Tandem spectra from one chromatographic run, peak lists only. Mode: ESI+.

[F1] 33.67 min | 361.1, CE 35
[(229.0,40), (257.0,5), (273.0,100), (317.1,3), (341.1,2), (342.4,5), (343.1,16)]

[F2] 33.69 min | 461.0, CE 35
[(311.0,10), (355.0,52), (357.0,53), (367.1,3), (373.1,18), (374.1,3), (389.0,3), (399.1,3), (414.9,3), (417.0,100), (425.0,5), (432.8,5), (434.1,6), (441.1,3), (442.3,11), (443.0,31), (444.1,2), (460.9,9)]

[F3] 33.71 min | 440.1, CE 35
[(345.9,4), (347.1,5), (377.2,5), (380.3,3), (394.2,5), (395.2,9), (396.1,13), (397.1,7), (399.0,5), (403.4,7), (404.1,5), (410.9,7), (411.8,5), (420.4,7), (421.2,22), (421.9,64), (423.0,100), (439.9,5)]

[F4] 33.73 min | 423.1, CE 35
[(273.1,6), (361.0,100), (377.1,3), (378.3,3), (379.1,5), (387.0,3), (403.1,3), (404.4,10), (405.1,26), (406.1,3), (422.8,3)]

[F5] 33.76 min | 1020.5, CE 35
[(389.2,12), (488.3,11), (571.1,9), (670.3,42), (688.4,18), (739.3,14), (757.4,7), (775.4,5), (802.5,5), (803.4,10), (820.4,100), (852.3,38), (870.5,17), (888.5,13), (905.9,4), (1001.7,7), (1002.4,13), (1003.5,10)]

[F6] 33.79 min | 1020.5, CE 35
[(389.3,10), (488.2,12), (571.1,8), (670.3,51), (688.4,22), (739.3,14), (757.3,13), (802.7,5), (803.5,10), (820.4,100), (852.3,36), (869.8,4), (870.5,20), (888.4,11), (985.3,5), (1001.9,11), (1002.6,9), (1003.4,7)]

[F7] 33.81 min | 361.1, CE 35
[(229.0,40), (256.9,6), (273.0,100), (317.1,3), (342.4,3), (343.1,13)]

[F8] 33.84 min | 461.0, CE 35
[(311.0,7), (312.9,3), (355.0,53), (357.0,57), (367.0,4), (372.3,4), (373.0,12), (374.3,3), (389.1,4), (399.1,3), (416.9,100), (425.0,4), (433.1,5), (434.3,5), (441.0,4), (442.3,10), (443.1,24), (460.9,4)]

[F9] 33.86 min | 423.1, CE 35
[(273.0,7), (328.9,2), (361.1,100), (379.1,6), (395.0,2), (403.3,3), (404.4,8), (405.1,30), (406.0,3), (422.9,3)]

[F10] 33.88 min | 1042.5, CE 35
[(842.6,2), (882.5,7), (910.5,4), (927.7,5), (928.6,4), (953.6,4), (1003.8,2), (1005.8,2), (1007.5,3), (1008.5,2), (1012.4,5), (1023.7,12), (1025.0,25), (1025.6,100)]

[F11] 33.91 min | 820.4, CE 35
[(389.3,16), (571.1,14), (575.3,11), (670.4,45), (688.1,15), (697.8,13), (705.9,36), (725.8,20), (773.8,20), (776.1,17), (777.0,12), (783.8,43), (784.6,11), (789.8,14), (800.0,14), (801.3,34), (802.1,100), (803.1,58)]

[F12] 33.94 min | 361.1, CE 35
[(228.9,43), (257.0,5), (273.0,100), (317.0,4), (342.4,4), (343.0,13)]

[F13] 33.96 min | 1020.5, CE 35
[(389.3,9), (488.4,11), (571.2,11), (670.2,60), (688.4,19), (739.2,18), (757.4,11), (803.6,10), (820.4,100), (852.5,35), (870.4,24), (888.2,12), (906.1,10), (983.7,5), (984.4,8), (1001.5,7), (1002.4,32), (1003.4,11)]

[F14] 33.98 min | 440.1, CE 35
[(326.1,6), (376.3,4), (378.3,4), (379.6,4), (395.4,7), (396.1,15), (397.0,9), (398.9,7), (403.5,5), (404.1,9), (405.1,4), (410.3,4), (411.1,5), (412.1,6), (420.3,10), (421.1,23), (422.0,78), (423.0,100)]

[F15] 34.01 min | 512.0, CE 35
[(360.9,8), (397.1,5), (417.2,6), (424.0,11), (431.9,7), (452.0,5), (467.1,11), (468.0,11), (474.0,5), (475.4,42), (476.1,100), (481.8,42), (483.2,5), (491.0,9), (492.0,9), (493.1,43), (494.0,41), (495.0,8)]

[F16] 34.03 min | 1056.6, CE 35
[(773.1,19), (773.7,100), (845.1,18), (888.4,15), (920.3,14), (933.8,14), (938.1,15), (942.1,71), (971.3,17), (1009.4,15), (1011.1,15), (1019.9,46), (1026.7,18), (1030.4,16), (1036.9,17), (1037.8,98), (1038.7,49), (1039.4,40)]

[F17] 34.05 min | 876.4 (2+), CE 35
[(377.2,16), (547.3,14), (660.3,16), (721.7,17), (740.1,15), (761.8,47), (762.7,14), (782.9,21), (822.4,16), (829.8,23), (831.9,15), (837.9,14), (839.9,27), (856.3,25), (857.5,48), (858.2,100), (858.9,47), (1056.7,29)]

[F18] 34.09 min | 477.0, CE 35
[(262.2,7), (300.8,9), (371.0,20), (373.1,22), (383.0,9), (389.0,49), (414.4,12), (415.1,36), (418.1,9), (431.1,7), (432.3,28), (433.0,100), (441.0,8), (449.7,11), (457.1,7), (458.2,28), (459.0,72), (476.9,7)]

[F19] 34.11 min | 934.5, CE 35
[(276.1,8), (722.7,8), (743.3,9), (819.9,13), (839.8,8), (887.4,9), (888.5,9), (889.6,9), (890.6,14), (898.1,22), (899.4,38), (900.7,23), (904.8,8), (914.0,19), (915.6,36), (916.6,88), (917.5,100), (918.6,9)]

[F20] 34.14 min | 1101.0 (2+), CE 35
[(485.4,36), (648.4,39), (652.3,22), (986.4,32), (1056.2,39), (1077.6,25), (1080.4,26), (1082.4,61), (1083.1,100), (1083.8,36), (1367.6,71), (1530.7,29), (1552.6,33), (1617.8,72), (1618.9,28), (1688.7,43), (1715.6,42), (1878.5,51)]

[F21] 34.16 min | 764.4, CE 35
[(276.1,30), (359.1,19), (472.4,24), (489.4,13), (649.8,21), (670.9,13), (712.4,18), (713.4,14), (717.8,12), (720.6,12), (728.0,19), (729.4,42), (730.5,49), (734.2,11), (744.0,13), (745.6,57), (746.5,99), (747.5,100)]

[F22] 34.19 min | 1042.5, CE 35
[(882.5,6), (901.0,4), (901.9,4), (910.4,6), (920.0,3), (927.9,13), (928.7,6), (995.7,6), (998.7,4), (1006.0,6), (1006.8,4), (1012.5,5), (1013.8,7), (1021.2,6), (1022.0,4), (1023.5,7), (1024.3,31), (1025.5,100)]

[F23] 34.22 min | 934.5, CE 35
[(359.2,7), (394.9,7), (472.1,7), (542.1,8), (819.6,10), (886.3,6), (887.5,6), (888.5,6), (889.7,6), (892.5,8), (898.2,14), (899.5,42), (900.6,12), (904.4,5), (914.8,6), (915.9,33), (916.7,47), (917.7,100)]

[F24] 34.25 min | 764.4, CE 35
[(276.1,13), (455.3,8), (472.3,11), (489.3,10), (628.0,8), (649.9,9), (671.1,8), (713.3,10), (720.0,16), (727.5,10), (728.2,14), (729.4,28), (730.4,30), (743.9,15), (745.1,9), (746.2,100), (747.6,51), (754.1,8)]

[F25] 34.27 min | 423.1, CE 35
[(273.0,7), (329.1,2), (361.1,100), (379.0,8), (380.1,2), (387.1,3), (395.1,3), (403.0,2), (404.2,9), (405.0,33), (406.0,2), (423.0,4)]

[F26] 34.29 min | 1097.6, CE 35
[(957.0,11), (960.9,14), (982.6,16), (1035.7,11), (1037.7,15), (1044.3,20), (1047.2,13), (1050.6,12), (1053.1,14), (1060.8,14), (1061.8,16), (1067.4,26), (1074.8,10), (1076.6,16), (1078.4,24), (1079.5,100), (1080.6,77), (1081.7,19)]

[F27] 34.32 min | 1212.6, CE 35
[(934.3,8), (944.0,3), (945.0,3), (1046.5,4), (1049.9,5), (1055.9,3), (1079.9,3), (1080.7,6), (1097.5,100), (1098.9,3), (1130.7,3), (1133.5,3), (1173.9,4), (1176.5,3), (1178.8,3), (1193.9,11), (1194.9,32), (1195.8,29)]

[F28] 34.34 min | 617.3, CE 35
[(460.9,8), (481.0,5), (502.6,4), (503.3,9), (521.2,5), (522.8,9), (543.1,5), (553.8,4), (571.9,6), (573.0,15), (574.0,6), (581.1,19), (582.3,5), (597.1,13), (598.5,21), (599.3,100), (600.4,36), (617.0,6)]

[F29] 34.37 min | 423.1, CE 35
[(273.0,7), (329.0,2), (361.1,100), (378.3,3), (379.0,7), (387.2,3), (395.2,3), (403.2,4), (404.9,43), (406.0,3), (422.8,3)]

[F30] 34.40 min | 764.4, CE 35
[(472.0,15), (627.9,23), (649.9,28), (651.0,12), (671.0,20), (717.5,13), (719.9,17), (725.9,14), (727.9,23), (728.9,15), (730.4,18), (734.7,11), (742.2,15), (744.1,22), (745.7,100), (746.5,72), (747.5,66), (753.8,11)]

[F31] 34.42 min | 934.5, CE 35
[(559.5,12), (784.1,11), (812.0,13), (820.1,27), (840.9,11), (875.5,15), (887.6,20), (888.5,17), (895.8,11), (897.7,34), (898.5,13), (899.6,37), (903.9,12), (914.0,25), (915.3,22), (916.0,73), (916.8,77), (917.6,100)]

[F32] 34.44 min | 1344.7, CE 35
[(530.4,45), (628.3,8), (640.1,5), (645.3,38), (873.9,6), (942.4,5), (1073.6,5), (1170.7,5), (1213.4,6), (1248.0,6), (1282.7,8), (1299.0,6), (1300.7,17), (1308.8,6), (1324.3,7), (1325.5,11), (1326.7,100), (1327.7,25)]

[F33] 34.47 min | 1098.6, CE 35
[(558.3,13), (737.9,11), (853.4,11), (906.0,14), (923.0,13), (971.9,14), (975.8,14), (984.3,12), (1033.3,20), (1054.0,17), (1056.1,16), (1061.9,33), (1063.6,21), (1068.6,15), (1078.8,26), (1079.8,56), (1080.5,100), (1081.6,30)]

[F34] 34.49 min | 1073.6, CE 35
[(513.3,19), (530.4,100), (640.4,21), (645.4,70), (936.9,34), (951.1,27), (959.2,40), (964.8,22), (1013.5,22), (1021.8,36), (1026.7,20), (1034.8,26), (1036.7,48), (1042.8,18), (1054.4,28), (1055.1,88), (1055.8,66), (1056.7,41)]

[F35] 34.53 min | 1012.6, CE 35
[(453.3,29), (638.6,28), (649.1,29), (666.5,94), (762.5,51), (779.4,27), (831.7,24), (884.5,25), (898.0,56), (958.3,24), (966.3,30), (974.3,23), (976.1,46), (977.0,24), (988.5,27), (993.6,76), (994.4,96), (995.1,100)]

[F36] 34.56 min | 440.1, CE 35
[(304.0,5), (307.1,4), (343.6,4), (367.1,5), (369.1,5), (381.1,4), (393.7,9), (395.0,11), (396.0,9), (397.0,6), (398.9,11), (403.9,10), (412.1,9), (420.3,5), (421.2,50), (422.1,73), (423.0,100), (439.9,10)]

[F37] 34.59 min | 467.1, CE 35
[(335.0,11), (352.9,2), (372.9,3), (379.0,54), (397.0,2), (403.2,8), (405.2,4), (422.4,3), (423.0,9), (431.2,4), (437.1,2), (438.5,2), (439.2,3), (447.1,100), (448.3,13), (449.1,24), (450.0,4), (464.8,3)]

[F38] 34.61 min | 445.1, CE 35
[(251.1,2), (295.0,4), (339.0,100), (351.0,3), (357.1,4), (383.1,14), (401.1,6), (424.9,2), (426.3,6), (427.0,16), (428.0,3)]

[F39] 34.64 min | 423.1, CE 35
[(186.1,3), (273.1,6), (309.1,3), (328.9,2), (361.1,100), (377.0,2), (378.5,2), (379.1,8), (379.9,3), (387.1,3), (394.2,4), (395.1,4), (403.1,3), (404.2,13), (405.0,41), (406.1,5), (422.8,4)]

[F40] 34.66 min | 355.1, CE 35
[(227.2,4), (267.0,87), (268.2,7), (285.0,8), (295.1,7), (309.2,5), (311.0,11), (318.9,7), (326.5,7), (327.4,4), (332.0,11), (335.1,4), (336.3,31), (337.1,100), (338.1,25), (345.7,12), (346.3,4), (354.9,7)]

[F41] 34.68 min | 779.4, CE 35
[(437.3,12), (480.2,27), (534.3,14), (551.3,37), (591.3,7), (646.4,8), (647.3,14), (648.3,8), (649.3,7), (664.4,43), (665.9,15), (666.5,35), (734.4,18), (743.4,7), (744.4,20), (751.4,39), (761.4,77), (762.4,100)]

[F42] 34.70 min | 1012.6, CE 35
[(649.2,15), (666.5,28), (841.8,15), (866.7,17), (898.0,15), (948.1,23), (958.4,25), (962.2,22), (965.5,15), (967.5,19), (968.5,15), (975.8,35), (982.1,20), (984.6,16), (991.5,24), (993.9,100), (994.6,73), (995.5,54)]

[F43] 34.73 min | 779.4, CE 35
[(437.2,14), (480.2,27), (534.4,16), (551.2,37), (591.3,7), (636.4,7), (646.4,8), (647.3,15), (648.3,9), (664.4,43), (666.3,51), (734.4,16), (743.3,7), (744.4,22), (751.4,41), (760.9,8), (761.5,69), (762.4,100)]

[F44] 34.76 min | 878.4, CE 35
[(551.3,13), (579.4,7), (650.4,8), (664.4,11), (692.3,9), (747.4,7), (761.5,15), (763.5,10), (764.8,12), (765.5,45), (779.4,14), (832.7,7), (833.5,15), (843.5,18), (850.4,64), (859.9,11), (860.7,100), (861.6,84)]

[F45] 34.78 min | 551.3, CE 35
[(249.2,4), (252.1,22), (324.1,5), (347.2,7), (363.1,7), (365.2,4), (381.3,5), (409.3,4), (419.2,3), (437.2,10), (438.3,12), (480.2,3), (506.3,14), (515.2,4), (516.3,14), (523.2,28), (533.2,41), (534.3,100)]

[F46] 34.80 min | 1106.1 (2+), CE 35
[(664.4,28), (779.3,47), (878.5,68), (956.7,59), (991.6,51), (1088.5,41), (1089.3,29), (1091.6,100), (1092.6,29), (1220.6,66), (1333.6,93), (1334.7,40), (1432.7,59), (1433.7,33), (1547.7,86), (1548.8,64), (1774.8,27), (1808.9,37)]

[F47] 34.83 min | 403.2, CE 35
[(129.1,5), (147.1,7), (169.1,5), (186.0,20), (200.1,3), (218.1,19), (228.9,3), (239.1,7), (240.2,5), (257.0,22), (283.1,3), (289.3,4), (359.1,6), (368.2,12), (384.3,8), (385.1,25), (386.2,100), (387.1,4)]

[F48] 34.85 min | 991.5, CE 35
[(551.4,11), (664.4,13), (692.4,9), (761.5,9), (777.4,14), (805.4,12), (860.4,23), (861.4,11), (876.5,13), (878.4,100), (892.4,22), (945.7,9), (946.6,22), (956.4,18), (963.7,69), (972.9,16), (973.6,94), (974.5,94)]

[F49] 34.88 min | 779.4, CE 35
[(437.3,13), (480.3,26), (534.3,15), (551.3,33), (636.4,6), (646.3,8), (647.3,14), (648.3,8), (649.3,7), (664.4,40), (666.3,45), (707.3,6), (734.5,16), (743.4,7), (744.3,19), (751.4,34), (761.4,71), (762.4,100)]

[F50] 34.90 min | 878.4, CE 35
[(551.3,12), (579.5,6), (650.4,8), (664.3,12), (666.4,7), (692.5,7), (761.3,16), (763.4,8), (764.7,11), (765.5,45), (779.4,13), (832.6,6), (833.5,15), (843.4,17), (850.4,61), (859.8,8), (860.5,74), (861.4,100)]

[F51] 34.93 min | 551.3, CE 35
[(249.0,5), (252.1,26), (306.3,4), (324.0,4), (347.2,10), (363.2,9), (381.2,5), (409.2,4), (437.2,11), (438.3,13), (505.5,4), (506.3,13), (515.2,4), (516.2,15), (523.3,29), (532.5,5), (533.4,50), (534.3,100)]

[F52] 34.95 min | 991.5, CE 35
[(551.3,9), (664.4,12), (761.5,12), (763.5,8), (777.4,9), (779.3,8), (805.4,12), (860.6,21), (862.6,9), (876.5,11), (878.4,100), (892.5,22), (946.5,19), (956.5,16), (963.5,62), (973.0,9), (973.6,84), (974.6,94)]

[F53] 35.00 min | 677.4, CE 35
[(232.1,31), (257.1,44), (303.2,39), (325.2,20), (333.1,29), (375.2,53), (400.3,43), (401.3,24), (404.2,41), (417.3,100), (418.2,19), (446.1,44), (472.2,43), (517.2,36), (642.3,58), (658.8,37), (659.5,62), (660.5,85)]

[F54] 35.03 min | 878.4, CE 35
[(551.4,9), (650.4,7), (664.4,13), (666.3,7), (692.4,10), (749.5,7), (761.4,17), (763.5,8), (765.0,17), (765.6,41), (779.4,14), (833.5,18), (842.7,7), (843.5,16), (850.5,59), (859.9,9), (860.5,80), (861.5,100)]

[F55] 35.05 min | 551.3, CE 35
[(249.1,5), (252.1,25), (324.2,5), (347.2,9), (363.2,10), (365.3,4), (381.2,5), (409.2,4), (437.2,11), (438.2,14), (480.2,4), (506.3,13), (515.2,4), (516.3,14), (523.3,29), (532.6,9), (533.4,51), (534.3,100)]

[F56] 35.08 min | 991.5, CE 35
[(551.3,10), (649.4,8), (664.5,11), (692.5,8), (761.4,10), (777.6,9), (805.4,11), (860.5,23), (861.4,11), (862.5,10), (876.6,13), (878.4,98), (892.5,21), (946.5,15), (956.5,15), (963.5,74), (973.5,100), (974.7,87)]

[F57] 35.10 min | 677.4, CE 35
[(232.2,19), (257.1,33), (303.1,30), (333.1,24), (375.1,40), (400.2,36), (404.1,30), (417.3,73), (446.2,45), (472.4,17), (517.3,28), (540.9,19), (563.1,22), (640.9,18), (642.4,47), (658.4,33), (659.3,100), (660.4,79)]

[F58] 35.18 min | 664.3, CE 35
[(333.1,8), (365.1,8), (375.3,11), (403.3,14), (404.2,19), (446.2,17), (472.1,11), (500.2,8), (516.4,7), (517.3,14), (551.3,28), (619.4,15), (628.5,11), (629.4,16), (636.5,42), (645.6,18), (646.4,80), (647.4,100)]

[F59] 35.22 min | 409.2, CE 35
[(178.1,100), (206.0,36), (221.2,11), (235.0,14), (239.0,8), (263.1,51), (280.1,3), (281.1,3), (296.1,6), (314.9,4), (364.3,4), (365.1,14), (366.2,4), (373.0,4), (380.4,3), (389.1,3), (391.0,66), (392.2,82)]

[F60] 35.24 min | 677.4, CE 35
[(232.3,19), (257.2,26), (303.2,26), (375.1,35), (400.2,26), (401.2,23), (404.2,27), (417.3,67), (446.1,33), (472.1,26), (517.3,22), (563.1,16), (633.0,16), (641.0,19), (642.3,47), (658.6,39), (659.3,100), (660.4,98)]

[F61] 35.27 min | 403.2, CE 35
[(129.1,6), (147.1,8), (169.0,5), (186.0,22), (200.1,4), (218.2,19), (239.1,6), (257.1,21), (289.1,6), (359.0,14), (367.0,4), (368.2,12), (383.1,5), (384.3,14), (385.1,53), (386.2,100), (387.0,10), (387.9,4)]

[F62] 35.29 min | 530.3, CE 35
[(161.1,18), (228.1,19), (232.2,24), (299.1,40), (303.1,41), (325.1,13), (400.3,16), (417.3,28), (435.9,10), (447.2,14), (486.1,13), (487.1,21), (494.1,13), (495.2,21), (501.9,13), (511.2,19), (512.1,100), (513.2,77)]

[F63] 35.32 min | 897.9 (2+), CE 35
[(447.2,25), (633.4,11), (690.3,39), (774.4,10), (777.4,100), (778.5,6), (869.4,7), (872.4,7), (879.2,9), (880.2,36), (982.4,6), (1000.4,39), (1003.6,12), (1018.4,17), (1087.5,12), (1105.5,6), (1330.5,15), (1348.5,11)]

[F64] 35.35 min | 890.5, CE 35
[(390.2,7), (447.2,22), (633.4,16), (690.4,41), (699.3,9), (759.4,11), (775.6,11), (776.4,7), (777.5,39), (778.6,9), (811.6,7), (846.6,13), (853.7,8), (854.5,24), (855.4,23), (871.9,35), (872.6,100), (873.6,58)]

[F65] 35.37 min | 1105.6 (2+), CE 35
[(664.4,25), (779.4,34), (878.4,48), (957.1,27), (991.5,52), (998.0,23), (1087.6,58), (1088.7,100), (1089.7,34), (1091.6,68), (1092.6,34), (1220.6,50), (1333.7,75), (1334.7,36), (1432.7,45), (1433.7,24), (1547.8,66), (1548.9,39)]

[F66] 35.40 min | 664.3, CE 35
[(257.2,8), (333.1,8), (375.2,11), (403.3,19), (404.1,19), (446.2,18), (472.0,13), (500.3,9), (517.2,17), (551.4,26), (618.8,8), (619.5,14), (628.3,16), (629.3,17), (636.3,44), (645.3,10), (646.3,100), (647.3,98)]

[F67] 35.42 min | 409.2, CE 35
[(178.0,100), (206.0,39), (221.2,13), (235.1,12), (239.1,8), (263.1,53), (281.1,4), (296.2,8), (315.0,4), (363.1,4), (364.3,3), (365.1,18), (366.0,5), (372.7,6), (389.1,8), (390.4,17), (391.1,71), (392.2,94)]

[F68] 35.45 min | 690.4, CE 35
[(447.3,22), (576.0,10), (577.2,12), (595.9,22), (596.9,10), (611.3,8), (628.8,9), (629.6,9), (630.7,10), (644.1,11), (646.1,17), (653.8,23), (654.8,23), (655.5,43), (670.0,15), (671.7,82), (672.5,100), (673.4,51)]

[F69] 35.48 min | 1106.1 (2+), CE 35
[(664.3,36), (779.4,43), (878.6,66), (956.5,41), (991.5,65), (992.5,31), (1087.7,64), (1088.6,100), (1089.5,65), (1091.6,99), (1092.8,33), (1220.5,66), (1333.7,98), (1334.7,52), (1432.7,85), (1433.8,43), (1547.8,71), (1548.8,55)]

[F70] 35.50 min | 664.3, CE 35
[(257.1,8), (365.0,7), (375.2,11), (386.3,7), (403.2,17), (404.1,16), (446.2,14), (472.1,12), (517.3,14), (550.1,7), (551.3,25), (619.3,16), (628.2,15), (629.4,16), (636.4,43), (645.7,21), (646.4,87), (647.4,100)]

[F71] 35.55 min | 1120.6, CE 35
[(664.5,13), (765.1,8), (860.7,11), (878.6,22), (890.0,8), (973.5,10), (989.6,14), (991.6,18), (1005.4,9), (1007.5,69), (1021.4,21), (1075.6,12), (1084.4,10), (1085.5,17), (1092.5,40), (1101.8,27), (1102.7,100), (1103.6,81)]

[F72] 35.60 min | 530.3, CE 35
[(161.1,11), (228.0,17), (232.3,19), (257.2,12), (299.1,41), (303.2,29), (417.3,21), (437.1,16), (447.2,11), (471.1,11), (486.1,29), (487.0,40), (494.1,20), (495.2,17), (502.0,13), (511.3,41), (512.1,100), (513.1,90)]

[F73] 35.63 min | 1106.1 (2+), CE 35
[(664.3,33), (779.3,34), (878.5,61), (956.9,31), (991.5,44), (1087.4,34), (1088.5,100), (1089.4,55), (1091.5,85), (1092.7,33), (1220.5,48), (1333.7,93), (1334.7,54), (1432.7,53), (1433.7,27), (1547.8,61), (1548.8,58), (1808.8,26)]

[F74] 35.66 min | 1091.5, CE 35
[(403.3,34), (516.3,14), (672.4,14), (786.4,16), (791.3,13), (798.6,12), (839.5,17), (840.6,13), (857.4,33), (874.5,20), (910.5,24), (911.3,30), (927.2,18), (928.5,43), (945.6,20), (1072.4,22), (1073.4,36), (1074.6,100)]

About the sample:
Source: Homo sapiens
Instrument: Thermo LTQ XL
This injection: material: sweat; treatment: exercise on treadmill; method: gel loaded with 175ug_Peptide; fraction: gel slice 7; chromatography: Reversed phase; Easy-Spray PepMap 50µm x 150µm, 100Å, 2µm
Data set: The in-gel proteomic characterization of exercise-induced sweat - (part III)
